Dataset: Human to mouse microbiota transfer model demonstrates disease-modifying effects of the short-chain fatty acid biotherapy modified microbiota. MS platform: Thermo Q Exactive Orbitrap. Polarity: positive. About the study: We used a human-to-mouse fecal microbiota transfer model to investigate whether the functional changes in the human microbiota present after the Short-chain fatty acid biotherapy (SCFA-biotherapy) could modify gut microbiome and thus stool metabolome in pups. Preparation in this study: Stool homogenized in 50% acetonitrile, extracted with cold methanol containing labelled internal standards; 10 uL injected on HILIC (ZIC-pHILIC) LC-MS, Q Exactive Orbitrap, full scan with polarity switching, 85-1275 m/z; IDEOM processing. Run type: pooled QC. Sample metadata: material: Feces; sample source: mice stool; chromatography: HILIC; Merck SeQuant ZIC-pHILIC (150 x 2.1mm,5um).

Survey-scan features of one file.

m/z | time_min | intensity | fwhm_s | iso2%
439.358 | 4.18 | 3.9e6 | 59 | -
680.520 | 4.18 | 1.9e6 | 52 | -
353.233 | 4.18 | 1.7e6 | 54 | -
573.296 | 4.18 | 1.6e6 | 39 | -
359.279 | 4.18 | 1.6e6 | 51 | -
226.181 | 4.18 | 1.1e6 | 18 | -
422.310 | 4.20 | 5.2e6 | 17 | -
452.277 | 4.20 | 1.7e6 | 25 | -
476.308 | 4.21 | 1.4e6 | 29 | -
313.177 | 4.21 | 1.4e6 | 51 | -
555.313 | 4.21 | 1.3e6 | 35 | -
368.280 | 4.21 | 1.1e6 | 22 | -
346.259 | 4.23 | 3.3e6 | 44 | -
323.259 | 4.23 | 2.2e6 | 71 | -
567.319 | 4.23 | 1.9e6 | 29 | -
304.285 | 4.23 | 1.4e6 | 47 | -
510.354 | 4.23 | 1.2e6 | 53 | -
597.367 | 4.24 | 4.9e6 | 33 | -
498.347 | 4.24 | 2.2e6 | 42 | -
476.275 | 4.24 | 1.2e6 | 49 | -
517.302 | 4.24 | 1.0e6 | 33 | -
441.202 | 4.26 | 2.7e6 | 40 | -
360.147 | 4.26 | 1.7e6 | 37 | -
440.361 | 4.26 | 1.6e6 | 31 | -
244.191 | 4.26 | 1.2e6 | 13 | -
828.515 | 4.26 | 1.2e6 | 43 | -
223.097 | 4.26 | 1.0e6 | 32 | -
458.229 | 4.26 | 1.0e6 | 10 | -
337.238 | 4.27 | 2.3e6 | 62 | -
344.280 | 4.27 | 1.1e6 | 23 | -
330.240 | 4.29 | 1.9e6 | 18 | -
575.309 | 4.30 | 1.2e6 | 35 | -
321.243 | 4.32 | 2.1e6 | 75 | -
531.313 | 4.32 | 1.6e6 | 55 | -
395.243 | 4.32 | 1.3e6 | 34 | -
404.302 | 4.32 | 1.1e6 | 13 | -
598.370 | 4.33 | 1.5e6 | 37 | -
696.540 | 4.33 | 1.1e6 | 21 | -
412.270 | 4.36 | 1.9e6 | 54 | -
180.102 | 4.36 | 1.7e6 | 29 | -
